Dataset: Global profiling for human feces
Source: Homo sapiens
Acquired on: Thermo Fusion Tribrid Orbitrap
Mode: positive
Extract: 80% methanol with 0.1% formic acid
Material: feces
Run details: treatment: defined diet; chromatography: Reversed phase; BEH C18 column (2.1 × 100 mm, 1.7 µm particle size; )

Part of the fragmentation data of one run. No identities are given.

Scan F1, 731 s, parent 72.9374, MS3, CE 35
MZ 50.6389; int 89 | MZ 53.8946; int 100 | MZ 54.2133; int 89 | MZ 54.3266; int 83 | MZ 64.2995; int 82 | MZ 66.7248; int 81 | MZ 68.4357; int 79 | MZ 68.9770; int 92 | MZ 69.2016; int 99 | MZ 69.6846; int 85

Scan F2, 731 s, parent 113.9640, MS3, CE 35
MZ 62.9458; int 97 | MZ 69.0271; int 100

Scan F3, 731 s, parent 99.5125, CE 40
MZ 64.6456; int 80 | MZ 82.0656; int 100

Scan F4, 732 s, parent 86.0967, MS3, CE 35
MZ 51.2060; int 100

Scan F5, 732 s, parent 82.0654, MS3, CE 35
MZ 51.9681; int 72 | MZ 57.6716; int 74 | MZ 58.0533; int 72 | MZ 58.4482; int 73 | MZ 60.3356; int 78 | MZ 62.1470; int 76 | MZ 64.6005; int 80 | MZ 68.3466; int 100 | MZ 68.3545; int 89 | MZ 73.8082; int 75

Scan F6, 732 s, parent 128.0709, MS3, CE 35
MZ 75.1956; int 100 | MZ 78.1757; int 97

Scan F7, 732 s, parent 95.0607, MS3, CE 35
MZ 54.0341; int 23 | MZ 59.3862; int 12 | MZ 66.2238; int 12 | MZ 68.0493; int 24 | MZ 95.0606; int 100

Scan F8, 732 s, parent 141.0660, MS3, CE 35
MZ 95.0610; int 100 | MZ 121.6383; int 96

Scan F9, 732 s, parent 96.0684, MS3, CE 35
MZ 64.5061; int 63 | MZ 68.0501; int 100

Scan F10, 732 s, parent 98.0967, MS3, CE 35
MZ 69.5909; int 23 | MZ 70.0657; int 53 | MZ 98.0966; int 100

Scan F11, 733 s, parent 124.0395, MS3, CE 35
MZ 78.0339; int 23 | MZ 78.8754; int 8 | MZ 80.0498; int 49 | MZ 82.6338; int 6 | MZ 85.5340; int 7 | MZ 93.4348; int 8 | MZ 96.0446; int 9 | MZ 124.0396; int 100

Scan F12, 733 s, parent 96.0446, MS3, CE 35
MZ 68.0496; int 11 | MZ 78.0341; int 22 | MZ 86.0907; int 6 | MZ 96.0447; int 100

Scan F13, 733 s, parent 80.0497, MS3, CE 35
MZ 53.0388; int 16 | MZ 80.0496; int 100

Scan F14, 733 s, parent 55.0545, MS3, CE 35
MZ 52.7958; int 100

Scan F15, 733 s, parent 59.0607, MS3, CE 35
MZ 51.1044; int 85 | MZ 51.6939; int 78 | MZ 53.3270; int 75 | MZ 53.4619; int 91 | MZ 53.5917; int 90 | MZ 54.1744; int 100 | MZ 56.2115; int 92 | MZ 56.8900; int 80

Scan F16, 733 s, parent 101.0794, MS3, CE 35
MZ 59.3518; int 96 | MZ 72.8787; int 100

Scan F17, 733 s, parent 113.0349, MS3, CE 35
MZ 50.9442; int 85 | MZ 63.2841; int 100

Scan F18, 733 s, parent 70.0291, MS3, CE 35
MZ 60.0783; int 87 | MZ 70.0292; int 100

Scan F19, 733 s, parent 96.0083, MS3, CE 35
MZ 62.8962; int 78 | MZ 67.3573; int 100

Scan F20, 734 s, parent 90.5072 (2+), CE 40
MZ 56.9652; int 32 | MZ 57.9351; int 100 | MZ 72.0809; int 68 | MZ 95.3325; int 14 | MZ 97.0097; int 24 | MZ 98.7808; int 14 | MZ 115.9645; int 58 | MZ 116.9724; int 57 | MZ 133.9745; int 24 | MZ 178.2842; int 31

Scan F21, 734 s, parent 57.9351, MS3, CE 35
MZ 51.3360; int 85 | MZ 51.6964; int 82 | MZ 52.7195; int 100 | MZ 53.3950; int 92 | MZ 54.0968; int 87

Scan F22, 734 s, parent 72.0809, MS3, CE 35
MZ 51.1964; int 82 | MZ 53.0278; int 80 | MZ 53.5967; int 90 | MZ 56.3223; int 75 | MZ 60.1342; int 84 | MZ 60.4127; int 94 | MZ 62.3305; int 77 | MZ 64.9703; int 92 | MZ 67.0869; int 100 | MZ 70.1969; int 80

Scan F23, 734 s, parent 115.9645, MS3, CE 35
MZ 57.9353; int 100 | MZ 74.1650; int 88 | MZ 81.4205; int 98

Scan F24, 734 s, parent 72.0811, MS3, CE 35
MZ 55.0546; int 39 | MZ 57.0578; int 50 | MZ 58.2723; int 17 | MZ 70.0656; int 30 | MZ 72.0811; int 100

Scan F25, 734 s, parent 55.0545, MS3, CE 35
MZ 51.9943; int 100

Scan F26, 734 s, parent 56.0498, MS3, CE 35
MZ 50.0382; int 99 | MZ 51.2506; int 95 | MZ 51.2806; int 82 | MZ 53.8129; int 89 | MZ 53.9402; int 86 | MZ 53.9517; int 100

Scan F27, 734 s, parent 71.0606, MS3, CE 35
MZ 56.0372; int 61 | MZ 71.0606; int 100

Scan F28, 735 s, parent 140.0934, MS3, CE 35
MZ 96.0473; int 78 | MZ 118.4469; int 76 | MZ 140.0930; int 100

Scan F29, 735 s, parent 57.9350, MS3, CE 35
MZ 50.9096; int 51 | MZ 50.9159; int 42 | MZ 53.1179; int 48 | MZ 54.7897; int 53 | MZ 54.8027; int 45 | MZ 57.9354; int 100

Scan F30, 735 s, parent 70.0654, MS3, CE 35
MZ 50.4449; int 7 | MZ 52.2872; int 7 | MZ 70.0654; int 100

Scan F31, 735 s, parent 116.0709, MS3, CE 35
MZ 63.5156; int 100

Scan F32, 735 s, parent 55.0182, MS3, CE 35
MZ 51.9214; int 100

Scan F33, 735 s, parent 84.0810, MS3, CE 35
MZ 51.9722; int 3 | MZ 55.0544; int 8 | MZ 56.0497; int 46 | MZ 56.4643; int 3 | MZ 82.0652; int 6 | MZ 84.0810; int 100

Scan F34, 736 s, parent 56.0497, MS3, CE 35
MZ 52.5983; int 100 | MZ 52.6538; int 65

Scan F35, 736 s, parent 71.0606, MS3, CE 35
MZ 56.0375; int 75 | MZ 71.0609; int 100

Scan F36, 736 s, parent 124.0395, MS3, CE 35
MZ 78.0338; int 31 | MZ 80.0499; int 51 | MZ 96.0447; int 10 | MZ 124.0395; int 100

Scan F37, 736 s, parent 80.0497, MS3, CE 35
MZ 53.0388; int 17 | MZ 71.8211; int 3 | MZ 80.0497; int 100

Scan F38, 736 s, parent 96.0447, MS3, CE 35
MZ 68.0496; int 12 | MZ 78.0340; int 13 | MZ 96.0445; int 100

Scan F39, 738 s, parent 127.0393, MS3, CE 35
MZ 69.9617; int 20 | MZ 106.6486; int 20 | MZ 127.0385; int 100

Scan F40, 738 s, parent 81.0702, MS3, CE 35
MZ 51.8430; int 93 | MZ 79.0544; int 100

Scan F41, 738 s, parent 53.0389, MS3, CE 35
MZ 50.1423; int 81 | MZ 50.4356; int 93 | MZ 50.5144; int 94 | MZ 50.5804; int 100

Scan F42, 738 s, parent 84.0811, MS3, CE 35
MZ 53.4796; int 88 | MZ 54.6540; int 91 | MZ 57.1279; int 93 | MZ 58.1041; int 100

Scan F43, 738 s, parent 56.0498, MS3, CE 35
MZ 51.5186; int 100 | MZ 51.6733; int 92

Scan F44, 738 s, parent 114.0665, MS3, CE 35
MZ 70.5300; int 97 | MZ 77.7727; int 100

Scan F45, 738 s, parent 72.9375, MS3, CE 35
MZ 52.3456; int 84 | MZ 52.7886; int 83 | MZ 56.4258; int 84 | MZ 56.6466; int 97 | MZ 58.5541; int 97 | MZ 65.0949; int 98 | MZ 65.3120; int 100 | MZ 66.0655; int 91 | MZ 68.6477; int 95 | MZ 70.9561; int 94

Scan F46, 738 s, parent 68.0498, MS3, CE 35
MZ 57.1443; int 100

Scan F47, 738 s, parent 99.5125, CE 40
MZ 57.0452; int 100 | MZ 94.0787; int 67

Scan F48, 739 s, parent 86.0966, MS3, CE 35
MZ 51.2255; int 84 | MZ 60.9765; int 94 | MZ 76.2553; int 100

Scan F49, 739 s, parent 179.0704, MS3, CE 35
MZ 61.3683; int 11 | MZ 70.9206; int 10 | MZ 79.0544; int 19 | MZ 105.0696; int 15 | MZ 133.0647; int 100 | MZ 148.1650; int 11 | MZ 160.8412; int 11 | MZ 161.0591; int 16

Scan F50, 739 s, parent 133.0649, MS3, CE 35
MZ 77.0389; int 57 | MZ 79.0544; int 100 | MZ 89.0703; int 21 | MZ 95.0496; int 44 | MZ 103.0542; int 34 | MZ 104.3536; int 20 | MZ 105.0703; int 35 | MZ 105.9113; int 19 | MZ 133.0660; int 57

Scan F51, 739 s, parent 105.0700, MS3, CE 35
MZ 52.2045; int 79 | MZ 79.0545; int 100 | MZ 84.4708; int 92 | MZ 91.4048; int 90

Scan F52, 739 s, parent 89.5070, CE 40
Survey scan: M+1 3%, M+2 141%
MZ 71.9407; int 27 | MZ 72.0811; int 31 | MZ 72.9375; int 100 | MZ 80.8712; int 15

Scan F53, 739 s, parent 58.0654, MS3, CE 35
MZ 50.0492; int 40 | MZ 51.5316; int 33 | MZ 51.6124; int 37 | MZ 53.0056; int 36 | MZ 54.6175; int 33 | MZ 56.5079; int 31 | MZ 58.0655; int 100

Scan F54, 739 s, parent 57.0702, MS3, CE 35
MZ 50.9751; int 97 | MZ 54.4878; int 79 | MZ 54.9117; int 79 | MZ 54.9905; int 100

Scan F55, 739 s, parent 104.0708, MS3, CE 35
MZ 53.8748; int 13 | MZ 58.0652; int 100 | MZ 64.3152; int 14 | MZ 69.5164; int 15 | MZ 72.5052; int 13 | MZ 74.3921; int 13 | MZ 76.0129; int 14 | MZ 85.5770; int 13 | MZ 87.6676; int 16 | MZ 99.7343; int 13

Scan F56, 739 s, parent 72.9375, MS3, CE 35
MZ 52.4376; int 48 | MZ 53.5428; int 48 | MZ 53.5721; int 51 | MZ 54.4011; int 50 | MZ 57.8723; int 49 | MZ 60.6266; int 46 | MZ 65.8803; int 46 | MZ 67.2220; int 49 | MZ 70.8645; int 50 | MZ 72.9374; int 100

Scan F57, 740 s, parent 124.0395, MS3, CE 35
MZ 60.4146; int 7 | MZ 61.6294; int 8 | MZ 78.0343; int 34 | MZ 80.0502; int 44 | MZ 87.7746; int 7 | MZ 93.1750; int 7 | MZ 96.0453; int 11 | MZ 96.3550; int 8 | MZ 124.0397; int 100

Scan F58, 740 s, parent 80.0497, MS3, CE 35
MZ 52.7315; int 4 | MZ 53.0387; int 18 | MZ 71.3421; int 4 | MZ 73.3586; int 3 | MZ 80.0497; int 100

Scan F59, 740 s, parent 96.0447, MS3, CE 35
MZ 68.0496; int 11 | MZ 68.7095; int 7 | MZ 78.0345; int 21 | MZ 96.0447; int 100

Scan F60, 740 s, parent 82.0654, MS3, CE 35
MZ 53.2461; int 73 | MZ 55.0548; int 100

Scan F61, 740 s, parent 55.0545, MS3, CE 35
MZ 50.3572; int 100 | MZ 51.6088; int 92 | MZ 53.2394; int 76 | MZ 53.5323; int 83

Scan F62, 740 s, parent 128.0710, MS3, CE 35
MZ 58.6151; int 88 | MZ 59.0683; int 91 | MZ 61.3521; int 92 | MZ 64.6149; int 90 | MZ 69.9720; int 89 | MZ 73.9307; int 92 | MZ 84.3366; int 96 | MZ 101.3600; int 100 | MZ 102.3388; int 95 | MZ 110.9066; int 97

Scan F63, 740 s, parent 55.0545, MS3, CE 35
MZ 54.5818; int 94 | MZ 54.8145; int 100

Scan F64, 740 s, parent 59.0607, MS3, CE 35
MZ 50.2556; int 71 | MZ 50.9587; int 92 | MZ 51.7858; int 88 | MZ 52.1767; int 87 | MZ 52.5504; int 90 | MZ 53.2467; int 91 | MZ 53.9325; int 86 | MZ 55.9950; int 98 | MZ 56.2060; int 100 | MZ 56.6333; int 95

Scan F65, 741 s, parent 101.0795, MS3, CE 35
MZ 94.4038; int 100

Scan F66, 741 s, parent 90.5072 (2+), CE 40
MZ 56.9651; int 24 | MZ 57.9350; int 100 | MZ 72.0812; int 73 | MZ 74.9378; int 16 | MZ 97.0098; int 35 | MZ 99.5121; int 15 | MZ 115.9647; int 73 | MZ 116.9723; int 55 | MZ 133.9749; int 31 | MZ 178.2761; int 25

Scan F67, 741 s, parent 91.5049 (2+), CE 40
MZ 59.9306; int 91 | MZ 67.3184; int 47 | MZ 69.6499; int 42 | MZ 78.1268; int 37 | MZ 89.0021; int 63 | MZ 100.9576; int 42 | MZ 117.9597; int 87 | MZ 148.7964; int 40 | MZ 178.2872; int 100

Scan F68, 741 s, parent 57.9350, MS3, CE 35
MZ 51.6183; int 81 | MZ 52.4113; int 95 | MZ 54.4836; int 76 | MZ 55.7187; int 100 | MZ 56.0279; int 88 | MZ 56.3613; int 89

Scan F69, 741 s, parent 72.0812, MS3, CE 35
MZ 57.0968; int 89 | MZ 57.2539; int 97 | MZ 57.4445; int 100 | MZ 61.6753; int 98 | MZ 64.1264; int 91 | MZ 66.4633; int 88

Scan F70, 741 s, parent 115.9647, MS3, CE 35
MZ 74.9381; int 100 | MZ 81.3835; int 47 | MZ 84.4502; int 49

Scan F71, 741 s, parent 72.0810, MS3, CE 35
MZ 55.0545; int 35 | MZ 55.5489; int 16 | MZ 57.0578; int 51 | MZ 72.0807; int 100

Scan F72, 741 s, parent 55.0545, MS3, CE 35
MZ 52.3457; int 100

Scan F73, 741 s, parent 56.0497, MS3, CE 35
MZ 50.4172; int 76 | MZ 51.1686; int 97 | MZ 52.5546; int 76 | MZ 52.7468; int 100 | MZ 54.2478; int 79

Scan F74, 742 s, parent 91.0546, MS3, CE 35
MZ 53.5880; int 68 | MZ 59.7025; int 80 | MZ 62.9022; int 68 | MZ 64.2472; int 78 | MZ 65.9833; int 75 | MZ 71.1505; int 73 | MZ 72.2629; int 69 | MZ 73.4654; int 86 | MZ 77.6670; int 81 | MZ 83.6636; int 100

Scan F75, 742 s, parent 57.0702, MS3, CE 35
MZ 50.5071; int 100 | MZ 50.5234; int 87 | MZ 51.1885; int 89 | MZ 53.8975; int 88 | MZ 55.1449; int 92

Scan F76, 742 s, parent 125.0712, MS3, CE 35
MZ 66.0611; int 22 | MZ 68.0134; int 56 | MZ 68.9975; int 66 | MZ 80.0495; int 54 | MZ 81.0341; int 89 | MZ 84.0449; int 28 | MZ 97.8196; int 21 | MZ 108.0447; int 100 | MZ 109.0299; int 30 | MZ 125.0714; int 100

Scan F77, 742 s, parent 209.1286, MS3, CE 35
MZ 57.0701; int 100 | MZ 125.0713; int 18 | MZ 126.0548; int 23 | MZ 178.2964; int 5 | MZ 209.1295; int 5

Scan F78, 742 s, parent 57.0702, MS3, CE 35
MZ 50.6581; int 100 | MZ 51.3127; int 94 | MZ 52.0349; int 80

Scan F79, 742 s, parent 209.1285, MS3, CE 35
MZ 57.0701; int 100 | MZ 64.6377; int 8 | MZ 122.9093; int 9 | MZ 126.0560; int 17 | MZ 148.1740; int 21 | MZ 178.2790; int 52

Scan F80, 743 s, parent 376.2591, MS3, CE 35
MZ 57.0701; int 100 | MZ 148.1698; int 18 | MZ 148.1943; int 10 | MZ 178.2663; int 19 | MZ 178.3037; int 8 | MZ 209.1297; int 17 | MZ 292.1983; int 7 | MZ 293.1863; int 8 | MZ 302.1866; int 13 | MZ 376.2541; int 14

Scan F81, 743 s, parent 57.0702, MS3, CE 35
MZ 50.1008; int 97 | MZ 50.7838; int 86 | MZ 51.6166; int 78 | MZ 52.3187; int 97 | MZ 53.1080; int 88 | MZ 53.2783; int 77 | MZ 55.0225; int 100

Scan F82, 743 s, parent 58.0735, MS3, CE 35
MZ 52.7596; int 100

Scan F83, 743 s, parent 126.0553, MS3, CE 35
MZ 67.5699; int 45 | MZ 126.0554; int 100

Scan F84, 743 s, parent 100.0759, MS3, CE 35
MZ 56.0499; int 28 | MZ 85.9992; int 17 | MZ 100.0755; int 100

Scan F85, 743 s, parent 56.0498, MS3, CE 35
MZ 51.0946; int 100 | MZ 51.9851; int 88 | MZ 53.7122; int 98 | MZ 54.2932; int 79 | MZ 56.0501; int 89

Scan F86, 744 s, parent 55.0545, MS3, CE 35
MZ 50.3624; int 79 | MZ 50.7709; int 76 | MZ 51.4435; int 72 | MZ 51.8930; int 77 | MZ 53.3986; int 100

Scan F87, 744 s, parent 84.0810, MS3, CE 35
MZ 55.0545; int 7 | MZ 56.0496; int 51 | MZ 82.0653; int 8 | MZ 84.0810; int 100

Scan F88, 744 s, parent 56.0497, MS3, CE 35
MZ 50.0886; int 100 | MZ 50.0943; int 91 | MZ 50.2549; int 99

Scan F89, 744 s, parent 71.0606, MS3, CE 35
MZ 52.4257; int 44 | MZ 53.6536; int 40 | MZ 53.7186; int 42 | MZ 53.9050; int 43 | MZ 54.6786; int 48 | MZ 54.7136; int 50 | MZ 61.6562; int 44 | MZ 62.4977; int 42 | MZ 65.3906; int 43 | MZ 71.0606; int 100

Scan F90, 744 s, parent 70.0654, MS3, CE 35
MZ 57.2000; int 8 | MZ 60.6673; int 8 | MZ 70.0654; int 100

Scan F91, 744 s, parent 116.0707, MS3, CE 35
MZ 62.2901; int 99 | MZ 104.6680; int 100

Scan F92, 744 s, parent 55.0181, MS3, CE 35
MZ 50.6294; int 100 | MZ 50.6735; int 85 | MZ 51.6309; int 84

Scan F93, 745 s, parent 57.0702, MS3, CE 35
MZ 50.1847; int 100 | MZ 50.5193; int 82 | MZ 50.6921; int 72 | MZ 51.8120; int 79

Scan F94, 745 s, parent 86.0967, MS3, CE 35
MZ 63.4015; int 20 | MZ 86.0969; int 100

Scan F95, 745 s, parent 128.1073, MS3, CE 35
MZ 50.7976; int 84 | MZ 58.9883; int 92 | MZ 74.6007; int 100 | MZ 78.5613; int 91 | MZ 103.8566; int 88

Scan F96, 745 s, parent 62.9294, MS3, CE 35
MZ 51.4959; int 94 | MZ 52.5106; int 95 | MZ 52.7837; int 98 | MZ 54.7658; int 100 | MZ 54.9868; int 88 | MZ 56.0355; int 97 | MZ 59.8427; int 90

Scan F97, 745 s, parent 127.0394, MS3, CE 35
MZ 78.9562; int 14 | MZ 91.4911; int 15 | MZ 127.0383; int 100

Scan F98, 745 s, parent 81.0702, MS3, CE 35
MZ 51.3041; int 93 | MZ 56.7754; int 100

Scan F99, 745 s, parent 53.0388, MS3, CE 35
MZ 51.1380; int 100

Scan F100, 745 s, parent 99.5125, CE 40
MZ 61.2005; int 100
